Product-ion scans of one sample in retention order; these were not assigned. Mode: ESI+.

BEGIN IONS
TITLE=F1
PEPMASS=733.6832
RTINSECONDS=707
193.0914 195
200.9462 236
226.9529 999
235.0940 342
279.0868 578
297.0963 352
362.9264 441
430.9146 746
431.9088 246
561.3460 339
562.3430 322
566.8850 318
617.3943 233
619.4109 226
621.3622 236
622.3758 328
662.6071 233
673.4603 311
698.4929 287
730.5244 376
731.4078 219
731.5258 346
END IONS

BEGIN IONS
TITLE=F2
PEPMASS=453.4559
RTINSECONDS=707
61.0271 158
184.8926 247
187.0360 999
187.0714 162
188.0334 185
205.0541 259
216.9291 170
231.0743 154
247.1191 185
258.3161 201
259.1354 150
311.2105 135
313.1370 135
365.1394 197
385.1862 177
385.2409 177
409.1909 139
413.2906 143
414.2782 147
451.2152 239
451.2637 316
END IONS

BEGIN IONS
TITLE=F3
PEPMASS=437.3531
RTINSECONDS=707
165.0164 479
184.8889 684
214.2587 643
225.8580 821
232.9734 493
259.1579 493
282.9551 589
300.9691 479
303.0993 589
315.1508 534
320.8564 561
352.3936 479
367.1726 575
369.1923 548
371.1636 342
377.9840 643
382.1968 629
434.2874 835
434.7460 821
435.2069 999
435.2527 548
435.2845 479
END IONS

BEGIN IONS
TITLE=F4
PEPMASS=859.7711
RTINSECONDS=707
139.0811 279
158.9632 239
200.1206 208
209.0395 243
226.9510 999
243.9420 455
250.8838 208
329.2407 203
336.9259 208
357.2285 212
371.1562 203
441.3013 371
510.1436 230
559.2657 274
612.8751 208
634.8713 203
635.3527 208
692.4221 203
720.6801 283
725.1259 203
791.5651 323
857.5159 274
END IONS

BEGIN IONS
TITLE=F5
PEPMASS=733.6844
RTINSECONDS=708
158.9612 279
187.0809 201
207.0985 272
215.0691 276
217.0844 227
226.9539 607
235.0991 318
261.0724 247
261.1058 256
262.0745 240
279.0836 999
280.0915 224
297.0886 214
430.9133 422
498.9007 208
561.3428 561
562.3336 227
673.4719 584
674.4800 597
730.5287 263
731.3972 201
731.5184 217
END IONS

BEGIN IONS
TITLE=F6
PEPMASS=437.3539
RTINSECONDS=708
184.8843 543
188.9895 999
232.9794 521
252.8827 445
265.9574 391
284.2954 380
304.1636 478
315.1649 445
319.1833 489
370.1984 510
371.1705 369
372.1727 413
373.2253 391
389.1955 500
415.2669 510
422.3277 434
434.2887 673
435.1909 434
435.2329 510
435.2935 792
437.3557 424
END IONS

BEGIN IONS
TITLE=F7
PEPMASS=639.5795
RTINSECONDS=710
122.0998 298
150.1387 292
158.9643 344
183.1085 285
197.9788 363
226.9506 999
271.1422 389
283.2626 357
294.9348 272
362.9307 525
369.8811 344
371.1539 305
389.9813 344
432.9112 279
469.9456 279
479.5399 292
485.3044 331
570.3285 279
606.3904 298
622.6131 292
633.3835 324
637.4127 623
END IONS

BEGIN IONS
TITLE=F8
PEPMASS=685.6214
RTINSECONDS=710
109.1057 49
143.1038 54
158.9636 87
184.1060 46
213.0228 45
214.9731 43
221.0397 48
226.9496 149
270.3172 44
277.0752 44
283.2667 58
287.2018 52
317.1783 45
367.0508 52
430.9149 95
435.2157 43
577.3640 70
597.3304 49
615.4347 43
683.3681 62
683.4331 999
683.5519 62
END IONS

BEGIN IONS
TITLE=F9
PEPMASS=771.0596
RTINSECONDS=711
129.9819 85
158.0767 85
158.9621 200
181.1423 74
226.9494 999
227.9523 131
308.8869 71
353.0094 95
362.9233 240
381.2241 90
426.2779 80
430.9121 301
472.8864 77
498.9003 286
500.9067 114
554.3721 73
566.8879 371
576.9207 73
634.8758 156
702.8580 93
705.4982 92
769.5084 95
END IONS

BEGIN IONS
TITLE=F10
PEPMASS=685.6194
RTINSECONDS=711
150.1237 51
158.9631 86
218.0760 60
226.9502 73
252.8949 66
312.1618 51
333.9750 63
337.9394 55
430.9122 54
457.3014 62
465.2682 55
498.9422 60
520.5995 55
524.4429 51
524.6115 54
537.9194 58
546.0967 55
546.9620 51
611.3356 58
629.4518 58
670.4860 52
683.4321 999
END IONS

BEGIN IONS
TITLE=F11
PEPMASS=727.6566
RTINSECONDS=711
137.1329 383
163.0410 371
191.0738 302
192.1342 295
200.9458 295
226.9472 792
246.0993 321
325.2079 289
446.9191 321
505.2751 346
524.8458 402
525.2908 314
561.3436 327
572.4225 352
592.8146 308
618.3958 427
656.6113 352
657.3814 516
661.4332 396
685.4351 999
686.4421 509
725.2582 327
END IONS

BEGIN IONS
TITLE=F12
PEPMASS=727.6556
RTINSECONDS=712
137.1327 366
147.1156 295
158.9615 272
162.1021 366
187.0871 295
226.9569 349
233.0741 278
257.1652 278
261.0740 272
269.1526 272
315.1850 295
375.0175 290
469.9522 284
592.8353 366
618.3856 473
651.4893 449
685.4370 999
686.4363 845
698.5045 313
699.0062 337
724.6411 355
725.5222 384
END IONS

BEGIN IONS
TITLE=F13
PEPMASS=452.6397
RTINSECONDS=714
127.0359 702
149.0236 608
187.0298 472
214.2581 635
216.9255 594
242.2753 540
245.1517 554
256.3013 486
259.0706 472
266.9636 513
318.8661 581
319.2607 513
329.1379 716
335.1211 621
371.2280 621
385.1812 783
385.2242 500
393.2126 742
395.2116 472
413.2651 999
449.2901 662
450.2818 635
END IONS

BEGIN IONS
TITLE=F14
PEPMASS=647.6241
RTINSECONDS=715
147.0433 126
158.9608 116
211.0575 159
226.9503 285
229.0684 274
243.9476 120
264.2785 131
319.1861 118
351.1685 107
362.9251 114
372.9822 129
378.8965 116
423.1984 283
461.2402 118
466.8951 120
535.3214 328
536.3334 274
537.3340 131
644.2391 116
644.5957 999
645.3760 154
645.5952 607
END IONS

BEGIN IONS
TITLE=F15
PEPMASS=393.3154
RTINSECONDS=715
158.9627 999
184.8892 672
226.9502 999
304.1907 836
325.0499 708
337.2227 745
391.1321 745
391.2055 654
391.2778 636
END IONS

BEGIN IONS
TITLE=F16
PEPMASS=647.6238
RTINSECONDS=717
142.9342 103
145.0760 97
158.9641 107
226.9474 170
294.1753 95
305.1732 115
367.1254 105
401.9405 95
423.1960 377
430.9120 103
447.9028 101
461.2438 118
479.2521 221
535.3206 709
536.3251 430
537.3336 156
591.4142 109
644.5923 962
645.3983 146
645.4974 203
645.5964 999
645.7796 168
END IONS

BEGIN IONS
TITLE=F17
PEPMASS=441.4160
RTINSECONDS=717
136.1255 707
153.0805 482
155.0712 572
157.9814 471
173.0739 471
213.1525 482
226.9559 999
259.0800 505
265.9662 438
272.9690 460
280.1594 427
299.1825 539
301.2130 516
371.1614 685
393.2082 516
399.2563 449
405.7271 595
438.2389 887
438.5012 920
439.2418 696
439.2995 471
439.5051 819
END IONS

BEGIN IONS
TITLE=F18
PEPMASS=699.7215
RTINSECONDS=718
158.9616 73
226.9512 104
226.9898 20
280.1393 15
294.9387 32
305.2466 38
311.2938 48
322.3322 15
362.9276 65
417.2753 341
418.2766 153
419.2840 16
426.2735 999
427.2764 299
428.2766 70
429.2888 15
430.9119 143
498.8983 59
566.8902 33
634.8796 24
697.4146 17
697.6450 20
END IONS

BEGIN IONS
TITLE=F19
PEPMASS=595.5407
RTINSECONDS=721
123.0355 454
133.0853 509
184.8864 972
200.9541 409
226.9505 908
229.1014 418
254.2856 709
255.2956 481
268.2940 445
282.3105 654
290.2232 409
294.9337 400
323.0225 418
362.9327 999
388.0646 400
525.3028 963
535.5599 472
538.5895 709
559.5699 472
592.3995 463
593.2758 454
593.3536 463
END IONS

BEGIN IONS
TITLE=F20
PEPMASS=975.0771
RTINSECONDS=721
108.0768 86
226.9502 999
257.9314 95
269.9727 86
362.9224 102
364.0251 83
372.1716 76
389.1433 76
401.9209 81
430.2924 76
430.3543 85
453.5345 88
455.2693 78
636.9265 86
702.8544 109
770.8417 102
838.8340 171
845.8877 81
858.7897 80
906.8277 102
909.4232 80
971.7612 88
END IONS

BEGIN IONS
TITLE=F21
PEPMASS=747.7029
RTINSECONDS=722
135.0023 172
200.9552 172
205.0838 384
226.9548 432
233.0808 336
251.0915 999
252.0949 381
252.8920 155
294.9452 164
321.1913 164
416.2931 186
430.9360 192
463.2275 482
476.2953 203
515.3336 209
575.3583 226
576.3533 166
635.3738 161
687.4777 618
744.5393 231
745.5403 339
745.8277 164
END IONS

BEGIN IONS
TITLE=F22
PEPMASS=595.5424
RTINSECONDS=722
119.0820 309
158.9626 480
202.0618 322
218.0763 269
226.9503 835
255.2263 269
296.3383 309
300.0755 348
323.0590 289
362.9228 460
420.8811 361
459.1847 368
492.5484 315
493.2612 296
525.2874 999
525.4015 276
526.2847 342
547.5027 401
562.3723 361
591.8711 368
592.5274 329
592.6507 276
END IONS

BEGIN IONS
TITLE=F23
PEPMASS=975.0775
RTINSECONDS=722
158.9612 147
200.9489 85
226.9504 999
265.9640 243
292.9695 87
294.9423 179
355.1666 110
362.9289 260
430.9092 233
494.5613 91
498.8951 270
551.4393 89
581.3459 108
702.8708 422
704.8704 162
721.5345 96
770.8437 183
771.8591 91
838.8427 149
971.6120 114
971.6624 114
972.6285 91
END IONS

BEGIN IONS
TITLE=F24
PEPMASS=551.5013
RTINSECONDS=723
102.0909 427
126.9801 359
169.0951 444
188.0523 470
210.0504 384
216.0916 359
221.1311 512
243.1748 410
255.2835 393
256.2599 418
267.2731 418
298.3497 623
311.2926 393
425.2336 487
479.5217 393
481.2613 700
485.2729 393
508.5404 999
508.7778 367
509.5448 717
516.3459 487
548.8584 393
END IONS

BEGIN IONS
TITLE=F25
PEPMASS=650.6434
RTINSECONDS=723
158.9630 188
177.0842 188
195.0651 295
214.0751 167
226.9477 192
243.9432 181
253.8771 171
265.9670 167
305.1850 213
362.9283 537
379.9199 331
424.1941 267
426.2087 171
430.9150 171
447.9025 245
477.3717 181
535.3306 231
537.3325 487
590.4413 323
647.4518 999
647.5931 224
648.4460 963
END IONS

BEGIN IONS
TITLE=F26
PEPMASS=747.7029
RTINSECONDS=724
205.0866 345
223.0988 162
226.9502 257
233.0804 296
251.0916 999
252.0989 136
269.1025 160
270.1065 156
355.2561 162
362.9231 132
430.9143 165
463.2315 174
476.2979 163
575.3486 322
636.3702 176
683.4449 167
687.4733 235
688.4865 138
709.3767 130
744.5311 237
744.8277 174
745.5403 141
END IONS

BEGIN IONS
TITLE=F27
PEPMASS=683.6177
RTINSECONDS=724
97.0459 319
150.1238 313
197.1561 326
215.0863 326
226.9546 999
285.0672 340
297.2863 333
305.1600 306
359.0919 313
447.9000 333
494.2379 299
494.5724 299
495.1274 326
518.3277 299
548.9138 340
549.8839 306
613.3403 435
615.3592 340
639.5716 306
650.9186 333
651.4111 333
663.4514 313
END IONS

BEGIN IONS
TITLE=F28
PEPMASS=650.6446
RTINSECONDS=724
130.1579 182
158.9611 252
167.0683 309
177.0511 178
193.0898 198
195.0626 447
214.0749 168
226.9511 515
305.1708 185
320.8580 178
339.1147 188
362.9300 330
379.9161 390
447.9101 225
477.3252 632
515.8753 195
537.3420 172
538.3391 215
589.4415 552
647.4471 999
648.4550 656
648.7006 165
END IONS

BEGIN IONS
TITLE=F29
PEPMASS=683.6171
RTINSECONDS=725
149.0365 472
158.9612 509
198.9545 405
214.9150 443
216.9295 452
226.9499 999
241.0485 556
243.0110 424
249.1098 415
253.0668 415
287.1516 556
362.9192 415
427.2374 415
430.8933 443
494.5728 584
496.3342 481
515.8998 396
527.1964 434
615.3318 405
617.4017 415
634.8675 405
677.7473 415
END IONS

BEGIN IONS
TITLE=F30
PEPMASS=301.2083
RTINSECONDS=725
91.0495 740
121.0227 796
143.0921 907
184.8857 814
185.8952 703
191.1296 833
195.8375 851
214.0844 999
232.0606 666
259.0820 740
299.0706 740
299.1208 833
299.1567 962
299.2043 944
END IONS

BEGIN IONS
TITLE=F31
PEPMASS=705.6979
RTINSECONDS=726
158.9646 320
203.1045 108
219.1242 120
226.9505 697
294.9401 157
362.9246 322
363.9320 106
407.8686 110
430.3069 104
430.9115 410
431.9243 151
437.2471 114
479.2572 188
495.2725 228
589.4308 137
591.3918 269
593.3891 137
687.5040 133
702.4832 135
703.4001 106
703.4410 163
703.5124 999
END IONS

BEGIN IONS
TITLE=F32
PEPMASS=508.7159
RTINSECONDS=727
200.9520 531
214.1191 489
254.2803 468
256.2643 436
271.1419 510
284.2917 999
371.1675 787
381.1860 446
431.3637 510
437.2494 638
441.2925 978
452.7950 457
465.1227 531
470.3339 446
471.7901 542
473.0565 542
475.3313 861
476.3079 446
505.3421 478
505.4807 446
506.5601 468
506.8191 531
END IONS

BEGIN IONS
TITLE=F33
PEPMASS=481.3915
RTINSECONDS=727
138.9474 192
174.9383 214
201.0394 182
209.0397 160
234.0743 160
243.9359 141
244.1225 173
256.2959 164
314.1679 237
329.2582 205
345.0258 178
348.1819 201
372.1654 164
412.2317 160
437.8430 160
438.3405 178
439.3476 196
441.2969 999
441.3600 242
442.3123 511
479.2493 319
479.7795 173
END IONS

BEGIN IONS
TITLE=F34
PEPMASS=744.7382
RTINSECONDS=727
187.0697 152
205.0902 237
223.0962 157
226.9497 327
233.0782 391
244.1339 189
251.0914 999
252.0956 186
253.0918 186
265.9630 166
269.1031 433
270.1046 173
447.8968 168
469.9311 161
572.3925 166
575.3513 228
627.4573 210
684.5122 207
687.4817 550
688.4778 157
742.4516 152
742.5251 380
END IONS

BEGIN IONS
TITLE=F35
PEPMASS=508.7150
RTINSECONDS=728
129.9906 254
175.9565 265
238.8984 270
243.7762 265
254.2852 254
256.2643 475
257.2606 276
285.3021 425
303.1463 315
371.1519 304
371.9906 320
381.1937 342
404.8015 282
419.8187 265
439.1577 254
441.2914 999
442.2882 331
447.9070 282
492.2566 282
505.3258 469
505.5136 282
505.7552 298
END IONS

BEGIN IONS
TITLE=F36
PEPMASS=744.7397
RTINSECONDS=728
122.0940 246
159.0760 195
187.0794 192
205.0839 241
223.0951 436
226.9487 355
233.0772 541
244.1348 233
251.0893 999
252.0987 198
269.0995 956
403.2039 214
417.2736 187
463.2275 200
469.9266 187
476.2863 217
575.3544 647
684.5115 271
685.5194 214
687.4764 755
688.4822 203
742.5204 306
END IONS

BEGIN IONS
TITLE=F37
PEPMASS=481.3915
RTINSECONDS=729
130.0678 222
231.0598 173
256.1639 164
278.0948 185
316.1709 222
355.1689 164
362.9130 156
397.1357 164
401.9521 173
411.2241 160
417.1515 185
438.3469 403
441.2964 999
442.2962 382
443.3157 185
464.5200 177
474.2881 164
478.2266 160
479.2086 169
479.2558 193
479.3107 206
479.4065 275
END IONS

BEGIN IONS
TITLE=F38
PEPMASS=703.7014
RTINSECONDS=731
158.9630 287
226.9521 753
294.9395 131
362.9246 362
417.2724 138
418.2776 314
426.2748 243
427.2729 323
430.9134 999
431.9144 131
432.9249 168
479.2618 221
480.2683 178
498.8996 212
499.9062 155
566.8892 323
569.2947 110
591.3838 695
592.3926 469
700.5317 468
701.4794 109
701.5393 155
END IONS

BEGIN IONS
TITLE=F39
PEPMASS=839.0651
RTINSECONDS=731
158.9627 173
173.0768 101
200.9543 77
226.9511 999
227.9559 129
248.2083 95
279.0885 114
280.1067 77
294.9413 123
362.9238 144
430.9173 114
431.9246 103
498.8955 91
513.0002 79
566.8842 357
613.3122 94
634.8738 150
702.8614 637
703.5135 86
703.8547 89
704.5148 83
770.8505 91
END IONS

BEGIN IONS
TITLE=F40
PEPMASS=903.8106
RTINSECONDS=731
158.9628 160
203.0158 90
221.0953 88
226.9517 999
294.0154 102
294.9354 130
295.9497 92
296.0011 88
326.1380 88
362.9286 252
396.4233 109
430.9137 116
498.9123 164
566.8841 115
591.2574 145
592.2625 95
634.8752 153
702.8586 428
703.8511 88
703.8978 88
770.8467 204
794.3426 92
END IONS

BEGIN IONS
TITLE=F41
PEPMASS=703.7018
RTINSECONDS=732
158.9631 320
226.9516 502
294.9372 128
362.9277 544
417.2791 128
426.2756 250
427.2763 280
428.2813 105
430.9142 999
431.9120 147
462.2491 103
479.2611 237
480.2649 166
498.9011 192
541.4550 108
566.8881 236
591.3881 520
592.3893 234
699.5264 114
700.5344 288
701.3998 146
701.5437 214
END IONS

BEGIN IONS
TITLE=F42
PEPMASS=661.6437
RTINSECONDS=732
81.9347 408
225.0759 416
255.1693 576
267.2665 352
283.9433 368
294.8901 392
309.2793 392
333.9539 464
354.8969 456
375.2153 368
377.2038 520
437.2052 831
524.8222 440
525.2933 704
549.3464 999
550.3420 623
601.4609 655
617.5734 368
630.3791 432
658.3694 672
658.5464 368
659.3806 655
END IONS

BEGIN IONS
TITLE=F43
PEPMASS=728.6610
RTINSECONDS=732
132.9825 347
216.9203 312
219.9640 361
226.9514 736
252.8701 493
253.0666 416
271.0881 319
315.1507 319
325.0185 340
329.9190 354
359.1717 389
361.2714 382
622.8857 347
622.9421 312
661.8236 340
685.4393 999
686.4336 451
698.9908 333
725.5464 340
726.0125 416
726.4177 312
726.5892 541
END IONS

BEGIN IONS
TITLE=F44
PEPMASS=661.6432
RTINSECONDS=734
122.0976 398
158.9639 305
179.0721 326
197.0769 300
225.0718 593
226.0824 271
226.9538 529
318.0824 258
362.9269 402
377.1897 262
419.2082 322
430.9462 250
437.2155 343
439.2162 237
456.8347 284
525.8211 292
549.3395 999
550.3411 817
556.8686 271
601.4437 233
658.5182 292
659.3875 262
END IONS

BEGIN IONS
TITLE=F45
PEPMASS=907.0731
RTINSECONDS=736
158.9654 112
226.9510 999
265.9619 88
283.2617 100
294.9386 115
311.2920 98
362.9236 286
430.9144 185
494.5669 243
495.5746 101
508.5753 73
531.2637 135
543.2549 74
566.8890 167
592.2525 136
634.8807 217
702.8625 125
770.8511 267
886.3563 86
903.5526 171
903.6304 150
904.5628 76
END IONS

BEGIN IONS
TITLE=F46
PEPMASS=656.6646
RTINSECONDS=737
122.0928 391
150.1293 465
179.0676 336
184.8867 258
189.0509 318
207.0639 368
225.0727 999
226.9505 640
355.2043 635
377.1946 400
432.2346 764
434.2416 502
437.2165 552
459.2609 295
467.3401 631
489.3134 718
544.3564 451
545.3680 396
546.3740 483
549.3378 971
601.4426 566
654.3139 456
END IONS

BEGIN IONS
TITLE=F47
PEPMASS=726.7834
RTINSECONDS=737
158.9593 387
207.0617 290
225.0738 465
226.0729 205
226.9555 302
257.1082 217
362.9262 252
439.2758 240
452.2997 283
456.8463 194
524.8441 275
549.3367 209
601.4466 244
659.4960 310
661.4629 999
662.4691 550
663.4717 248
681.5418 209
685.4294 705
723.4216 201
723.4992 252
723.5822 426
END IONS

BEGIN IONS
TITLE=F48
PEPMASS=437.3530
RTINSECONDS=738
109.0617 494
129.9842 505
135.0022 916
165.1260 515
167.0673 710
172.1123 443
182.0245 618
228.9090 505
232.9775 443
270.9920 494
272.0762 515
273.0584 453
300.9962 607
320.8705 463
323.1803 566
371.1560 999
374.2672 463
387.1524 494
389.3362 515
393.2131 463
434.2945 474
434.3558 443
END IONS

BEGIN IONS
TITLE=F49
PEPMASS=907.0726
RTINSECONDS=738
179.0808 86
226.9516 999
227.0014 85
265.9612 86
294.9368 212
329.2430 75
362.9249 230
430.9154 147
430.9812 74
474.9788 74
494.5680 117
498.8960 85
532.2411 94
566.8854 169
572.5085 78
634.8751 180
702.8588 223
703.9033 78
770.8458 323
776.8757 86
903.5627 215
904.5751 133
END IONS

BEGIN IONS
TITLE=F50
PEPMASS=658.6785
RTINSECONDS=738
161.0593 305
163.0775 123
179.0702 326
189.0530 307
197.0772 130
207.0648 554
225.0742 999
226.0764 149
243.0822 111
244.0846 116
355.2085 126
377.1921 390
437.2122 201
467.3315 136
489.3157 689
490.3210 151
546.3747 339
549.3392 458
550.3438 116
601.4442 539
602.4475 150
656.4869 338
END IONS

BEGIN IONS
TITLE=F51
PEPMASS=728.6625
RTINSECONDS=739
150.1311 146
206.1951 141
225.0735 197
226.9502 237
253.0754 189
265.9589 199
268.8627 146
327.1487 136
362.9257 146
412.3237 151
419.2902 134
430.9235 235
452.2912 255
566.8949 131
661.4666 999
662.4729 371
663.4738 174
685.4358 467
685.5344 134
725.5448 164
726.4258 156
726.5982 192
END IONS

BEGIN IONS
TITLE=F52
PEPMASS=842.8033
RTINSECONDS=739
158.9632 252
226.9471 904
265.9610 369
272.1608 282
300.1589 578
301.1559 300
328.1532 321
346.1596 999
362.9264 578
364.1714 291
428.1692 256
498.2861 287
498.9015 282
635.8621 278
655.4534 274
670.4270 356
722.5172 278
730.4376 300
771.4780 352
772.5056 308
782.5531 587
783.5604 330
END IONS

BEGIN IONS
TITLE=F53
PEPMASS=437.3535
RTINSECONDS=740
181.0456 684
184.8891 710
214.2230 657
216.9195 513
230.9845 552
231.0631 460
265.9727 552
300.9749 473
304.9682 500
322.8686 500
357.1708 565
371.1535 999
388.1585 500
434.2844 500
435.2189 394
435.2857 460
END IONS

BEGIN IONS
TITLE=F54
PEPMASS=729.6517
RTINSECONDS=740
158.9659 95
179.0689 86
225.0755 155
226.9510 203
242.1667 93
362.9227 95
430.9122 100
460.9204 92
508.3322 100
595.8115 88
596.8416 88
601.4380 123
661.4594 428
662.4711 463
662.9018 150
663.4962 102
685.4349 319
686.4498 129
705.8408 166
726.5930 99
727.4594 999
727.6116 231
END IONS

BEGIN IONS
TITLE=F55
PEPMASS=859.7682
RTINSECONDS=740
122.0926 221
129.9899 316
217.1064 407
226.9492 999
228.9508 221
257.0663 276
294.9403 246
328.2034 266
362.9172 261
388.8605 231
403.9497 266
405.9237 291
410.9705 226
415.2614 231
430.9149 336
439.1519 341
441.2927 502
447.9100 256
494.5865 321
587.4339 226
613.9915 231
857.1965 256
END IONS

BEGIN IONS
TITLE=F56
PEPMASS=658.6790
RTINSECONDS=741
150.1267 133
161.0603 579
179.0684 468
207.0652 312
225.0750 836
226.9473 129
359.1865 135
377.1939 215
434.2503 175
453.8884 125
489.3164 999
489.3975 123
495.5644 151
525.2972 177
546.3755 189
549.3408 354
550.3467 151
601.4417 607
602.4493 137
603.4500 119
655.8565 121
656.4731 354
END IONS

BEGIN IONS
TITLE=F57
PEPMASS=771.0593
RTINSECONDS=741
90.9714 120
158.9649 369
226.9508 999
268.9641 112
294.9331 242
362.9260 183
417.2802 114
421.2673 108
426.2744 132
430.9173 513
498.8996 466
500.9003 153
566.8892 285
634.8776 466
635.8895 173
699.5275 134
702.8682 181
703.5095 193
704.5070 132
749.8240 106
768.5685 147
769.5158 114
END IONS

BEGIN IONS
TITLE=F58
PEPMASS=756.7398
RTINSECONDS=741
158.9649 577
189.0769 211
205.1194 279
217.0754 211
226.9489 999
227.9561 500
256.1405 240
274.1427 250
302.1444 480
311.0312 255
320.1478 673
321.1467 245
324.1364 264
371.3361 226
379.9281 269
469.9190 255
584.3840 658
644.4241 288
696.5121 269
709.4526 255
753.5167 226
754.5150 216
END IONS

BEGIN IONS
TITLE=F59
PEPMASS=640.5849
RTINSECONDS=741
58.9603 384
130.1595 469
135.0023 444
226.9476 649
243.2834 384
265.9631 461
282.3159 495
300.9895 444
327.1457 401
362.9315 401
408.2854 393
413.2720 393
417.2558 444
447.2184 384
475.2871 452
513.2668 384
539.3528 384
553.3098 666
569.3213 999
606.9041 427
637.4026 589
638.6824 658
END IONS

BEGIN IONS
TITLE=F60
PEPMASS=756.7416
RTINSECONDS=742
158.9646 565
185.1221 389
200.9515 454
226.9502 558
256.1392 571
265.9646 435
274.1378 526
320.1482 746
321.1530 655
418.9846 370
430.9171 604
472.2663 590
550.5652 363
554.9112 363
584.3908 999
585.3898 409
644.4056 630
686.7255 363
696.5193 578
697.5264 526
737.4303 376
754.5746 415
END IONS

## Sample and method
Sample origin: Cyanobacteria
Acquired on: maXis
Preparation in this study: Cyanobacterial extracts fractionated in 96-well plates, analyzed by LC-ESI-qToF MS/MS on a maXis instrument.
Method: LC-ESI-qToF MS/MS, maXis
Project: Cyanobacteria
Repository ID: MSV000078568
